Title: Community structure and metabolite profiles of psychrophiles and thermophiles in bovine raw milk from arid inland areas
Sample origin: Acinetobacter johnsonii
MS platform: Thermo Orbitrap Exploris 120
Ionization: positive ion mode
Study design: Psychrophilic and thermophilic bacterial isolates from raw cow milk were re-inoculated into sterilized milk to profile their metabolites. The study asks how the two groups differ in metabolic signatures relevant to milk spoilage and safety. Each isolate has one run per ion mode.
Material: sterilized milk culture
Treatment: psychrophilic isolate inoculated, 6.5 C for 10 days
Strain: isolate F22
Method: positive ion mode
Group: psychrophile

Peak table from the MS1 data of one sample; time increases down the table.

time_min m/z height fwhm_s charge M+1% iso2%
6.74 711.506 1.7e6 6 2 74 -
6.75 397.384 7.9e5 73 - - -
6.75 788.617 6.1e5 59 - - -
6.75 536.167 1.7e6 36 1 52 -
6.76 713.984 1.6e6 6 2 44 -
6.76 113.964 1.4e6 11 - - -
6.77 782.571 9.9e5 58 - - -
6.77 599.505 6.3e5 61 - - -
6.77 100.174 4.5e5 2 - - -
6.77 326.633 8.3e5 2 2 39 -
6.77 451.297 7.9e5 3 1 27 -
6.77 180.039 7.3e5 3 - - -
6.77 712.511 5.2e5 6 - - -
6.78 279.160 3.3e7 3 1 18 2
6.78 149.024 2.6e7 2 1 8 1
6.78 205.087 1.4e7 3 1 13 -
6.78 208.070 2.1e6 3 2 20 -
6.78 671.466 2.4e6 65 1 39 -
6.78 697.482 2.2e6 68 - - -
6.78 306.120 2.1e6 2 2 36 -
6.78 694.450 1.1e6 9 2 47 -
6.78 685.655 9.9e5 32 - - -
6.78 695.463 8.8e5 46 - - -
6.78 318.043 6.7e5 3 1 16 -
6.78 577.521 5.6e5 66 - - -
6.78 716.463 5.0e5 3 2 118 -
6.78 359.070 4.8e5 3 - - -
6.79 684.416 6.1e5 3 2 94 -
6.79 451.799 4.2e5 3 2 51 -
6.80 688.493 1.5e6 51 - - -
6.80 673.481 9.4e5 57 - - -
6.80 716.524 5.5e5 59 - - -
6.80 850.424 4.7e5 2 - - -
6.80 783.575 4.7e5 56 - - -
6.80 111.021 1.8e6 4 - - -
6.80 691.971 1.7e6 5 2 70 -
6.80 326.379 1.6e6 5 1 23 -
6.80 141.959 1.5e6 37 - - -
6.80 689.996 1.3e6 5 2 77 -
6.80 698.485 9.3e5 61 - - -
6.80 883.540 8.5e5 30 - - -
6.80 575.505 7.2e5 66 1 44 -
6.80 100.174 4.8e5 21 - - -
6.80 715.514 4.6e5 28 - - -
6.80 558.439 4.5e5 2 1 35 -
6.82 689.495 2.2e6 6 - - -
6.82 714.509 1.1e6 67 - - -
6.82 684.652 2.0e6 31 - - -
6.82 786.603 6.4e5 59 - - -
6.82 324.327 5.7e5 8 - - -
6.83 667.481 1.8e6 5 2 77 -
6.84 669.958 1.8e6 5 2 72 -
6.84 235.170 4.6e5 3 - - -
6.84 214.217 1.1e6 3 1 12 -
6.84 672.435 6.8e5 5 2 68 -
6.84 426.469 5.6e5 7 1 41 -
6.84 303.182 5.1e5 2 - - -
6.85 175.016 6.1e5 4 - - -
6.86 670.962 4.8e5 6 - - -
6.86 283.264 6.0e5 4 1 16 -
6.87 647.945 2.0e6 5 2 70 -
6.87 645.468 2.0e6 5 2 68 -
6.87 353.750 9.1e5 25 - - -
6.88 650.423 4.8e5 6 2 108 -
6.89 646.471 5.1e5 5 - - -
6.89 332.735 5.1e5 20 - - -
6.89 367.247 4.3e5 2 - - -
6.90 111.020 2.5e6 8 - - -
6.90 272.259 1.5e6 11 1 20 -
6.91 623.956 1.2e6 5 2 44 -
6.91 226.160 5.4e5 3 - - -
6.92 623.455 1.8e6 5 1 29 -
6.92 625.932 1.8e6 5 2 72 -
6.92 110.522 9.8e5 24 - - -
6.92 368.390 9.5e5 18 - - -
6.92 109.522 4.9e5 19 - - -
6.93 228.233 1.4e6 3 1 20 -
6.93 628.410 6.3e5 5 2 66 -
6.93 363.197 4.3e5 22 - - -
6.94 109.023 8.1e5 34 - - -
6.94 538.166 6.0e5 37 - - -
6.95 353.248 1.8e6 27 1 20 -
6.95 284.296 3.7e7 5 1 20 2
6.95 946.744 7.9e5 5 1 60 22
6.95 299.259 6.4e5 3 1 20 -
6.95 396.458 6.3e5 4 - - -
6.96 601.442 2.0e6 5 2 63 -
6.96 603.919 1.7e6 5 2 69 -
6.96 376.322 6.8e5 4 - - -
6.96 606.397 5.4e5 5 2 78 -
6.96 678.481 4.3e5 2 - - -
6.96 205.018 4.1e5 32 - - -
6.98 111.021 2.6e6 4 - - -
6.98 579.930 9.4e5 4 2 43 -
6.98 634.455 5.3e5 3 1 38 -
6.99 312.327 9.9e6 8 1 21 3
6.99 590.429 7.4e5 3 - - -
6.99 561.112 4.1e5 5 1 52 35
7.00 581.906 1.5e6 5 2 63 -
7.00 579.428 1.3e6 5 1 32 -
7.00 584.384 5.2e5 3 2 63 -
7.00 159.970 4.4e5 31 - - -
7.00 521.119 4.2e5 3 1 44 -
7.00 551.357 6.1e5 3 - - -
7.01 125.091 1.4e6 19 - - -
7.01 546.401 8.5e5 4 1 38 -
7.02 507.331 8.3e5 3 1 33 -
7.03 448.292 3.1e6 3 1 25 -
7.03 513.335 5.1e5 2 2 70 -
7.03 139.003 4.8e5 2 - - -
7.03 403.234 5.4e7 3 1 22 4
7.03 329.161 1.2e7 3 1 19 3
7.03 361.223 2.8e6 3 1 21 -
7.03 273.098 1.8e6 3 1 14 -
7.03 503.159 1.0e6 2 1 28 -
7.03 557.415 9.6e5 6 2 65 -
7.03 217.035 9.1e5 2 - - -
7.03 458.349 9.1e5 3 1 22 -
7.03 259.155 8.6e5 2 - - -
7.03 185.081 7.8e5 2 - - -
7.03 213.076 6.9e5 2 - - -
7.03 157.014 6.3e5 3 - - -
7.03 129.019 5.7e5 2 - - -
7.03 441.190 5.5e5 3 - - -
7.03 466.242 4.6e5 3 - - -
7.04 425.216 2.1e8 3 1 22 4
7.04 827.442 9.3e6 2 1 42 13
7.04 456.169 1.9e6 2 1 24 -
7.04 419.278 1.5e6 3 1 24 -
7.04 559.892 1.4e6 5 - - -
7.04 463.305 1.3e6 3 1 29 -
7.04 430.194 1.1e6 2 2 60 -
7.04 493.203 9.4e5 3 1 29 -
7.04 537.618 9.1e5 15 - - -
7.04 502.375 8.6e5 3 1 34 -
7.04 851.616 8.2e5 4 - - -
7.04 375.252 7.6e5 3 1 32 -
7.04 414.323 6.6e5 3 1 30 -
7.04 270.107 5.8e5 3 - - -
7.04 269.139 5.2e5 3 - - -
7.04 370.296 5.2e5 3 - - -
7.04 454.500 4.4e5 2 - - -
7.04 355.247 4.3e5 7 - - -
7.04 863.425 4.0e5 3 - - -
7.04 249.594 8.9e5 2 - - -
7.04 692.524 4.4e5 13 - - -
7.04 850.625 7.7e5 3 - - -
7.05 336.327 4.2e6 5 1 25 -
7.05 560.395 8.2e5 5 2 47 -
7.05 400.719 5.1e5 3 - - -
7.05 562.370 4.7e5 6 - - -
7.06 228.233 7.5e5 3 - - -
7.07 479.264 1.8e6 3 1 25 -
7.07 295.174 8.8e5 3 1 21 -
7.07 457.282 6.0e5 3 - - -
7.08 507.273 8.1e6 2 1 33 6
7.08 485.291 5.6e6 3 1 32 6
7.08 502.318 5.4e6 3 1 31 -
7.08 530.349 2.9e6 2 1 48 12
7.08 125.091 1.6e6 7 - - -
7.08 528.334 1.1e6 2 1 39 -
7.08 443.299 7.9e5 6 1 27 -
7.08 411.364 4.2e5 20 - - -
7.08 570.423 4.1e5 7 - - -
7.08 537.880 1.1e6 5 2 58 -
7.08 308.259 8.6e5 2 1 21 -
7.08 487.325 7.6e5 5 1 45 -
7.08 482.371 7.2e5 5 1 31 -
7.08 853.401 4.7e5 2 - - -
7.09 298.311 2.4e6 5 1 19 -
7.09 535.402 1.1e6 3 2 46 -
7.09 399.273 7.2e5 6 1 24 -
7.09 526.397 6.6e5 5 1 37 -
7.09 438.344 6.2e5 5 - - -
7.09 863.425 4.1e5 4 - - -
7.09 111.021 2.5e6 8 - - -
7.09 360.327 6.9e5 5 1 30 -
7.09 339.233 4.4e5 3 - - -
7.11 513.389 5.0e5 6 2 71 -
7.12 515.866 7.8e5 5 1 20 -
7.12 200.202 5.8e5 3 - - -
7.13 516.368 4.1e5 5 - - -
7.15 582.474 6.0e5 3 1 36 -
7.16 688.524 9.8e5 5 - - -
7.16 693.481 5.1e5 4 - - -
7.16 125.091 1.7e6 9 - - -
7.17 493.853 5.5e5 3 2 47 -
7.20 310.311 3.3e6 5 1 24 -
7.21 554.552 7.0e5 12 - - -
7.22 111.117 4.3e5 3 - - -
7.23 556.444 3.3e6 6 - - -
7.23 336.327 2.4e6 4 1 26 -
7.23 199.170 6.5e5 3 - - -
7.23 776.576 4.9e5 2 - - -
7.23 777.575 4.6e5 5 - - -
7.24 280.264 9.5e6 3 1 19 2
7.24 263.238 8.6e5 3 1 20 -
7.24 732.549 6.9e5 3 1 44 -
7.25 344.317 5.9e5 3 - - -
7.26 688.525 1.2e6 3 1 41 -
7.26 297.083 9.3e5 3 1 29 -
7.26 485.114 4.1e6 2 1 43 25
7.26 445.121 2.2e6 3 1 41 27
7.26 480.159 1.1e6 2 1 36 27
7.26 693.482 5.7e5 3 1 42 -
7.26 304.264 4.9e5 3 - - -
7.26 167.056 4.5e5 2 - - -
7.27 463.132 3.2e6 3 1 40 26
7.27 371.102 1.4e6 3 1 27 22
7.27 223.064 9.8e5 3 - - -
7.27 645.500 7.0e5 3 1 25 -
7.28 322.275 2.1e6 3 1 26 -
7.28 649.452 1.2e6 3 1 35 -
7.28 850.825 4.6e5 3 - - -
7.28 860.019 4.4e5 2 - - -
7.29 340.395 3.9e6 11 1 25 -
7.29 600.470 2.8e6 4 1 35 9
7.29 644.496 2.1e6 3 - - -
7.29 605.426 1.9e6 3 1 35 -
7.29 858.626 4.7e5 4 - - -
7.30 628.197 4.0e6 5 1 58 39
7.30 633.152 2.1e6 5 1 51 44
7.30 561.399 1.9e6 4 - - -
7.30 557.447 9.1e5 4 1 23 -
7.31 562.402 6.0e5 4 - - -
7.32 228.233 8.6e5 3 - - -
7.32 369.262 5.3e5 8 - - -
7.33 124.087 2.5e7 44 - - -
7.33 512.417 3.2e6 3 1 31 7
7.33 863.817 4.9e5 4 - - -
7.33 517.373 2.4e6 3 1 29 -
7.33 863.024 6.3e5 3 - - -
7.33 847.019 5.7e5 3 - - -
7.34 473.346 4.0e6 3 1 25 -
7.34 468.391 3.4e6 3 1 24 -
7.34 354.411 2.6e6 12 1 30 -
7.34 407.337 5.7e5 3 - - -
7.34 408.370 4.8e5 4 - - -
7.34 429.320 5.5e6 3 1 22 4
7.34 424.365 2.8e6 3 1 22 -
7.34 850.625 6.4e5 3 - - -
7.35 363.312 1.6e6 3 1 22 -
7.35 380.338 2.1e6 3 1 23 -
7.36 385.294 4.5e6 3 1 23 -
7.36 341.267 3.3e6 3 1 20 -
7.36 319.285 1.3e6 3 1 23 -
7.36 336.312 1.2e6 3 1 18 -
7.36 300.291 5.8e5 4 - - -
7.39 352.322 1.3e6 4 1 26 -
7.39 374.304 9.1e5 4 1 28 -
7.39 584.439 5.8e5 7 - - -
7.40 540.412 8.5e5 7 - - -
7.40 452.359 7.6e5 8 1 27 -
7.40 850.426 7.3e5 2 - - -
7.40 408.333 5.8e5 7 - - -
7.40 101.731 5.5e5 20 - - -
7.40 864.216 4.7e5 4 - - -
7.41 637.307 7.4e5 3 - - -
7.41 457.315 1.4e6 7 - - -
7.41 501.341 1.2e6 9 - - -
7.41 413.289 1.1e6 8 - - -
7.41 654.334 6.3e5 3 1 43 -
7.41 659.289 5.1e5 2 - - -
7.43 545.368 7.4e5 8 - - -
7.43 531.276 1.1e6 3 1 31 -
7.44 548.303 7.6e5 3 1 41 -
7.45 124.087 2.3e7 3 - - -
7.45 553.258 9.9e5 3 - - -
7.47 101.731 6.3e5 5 - - -
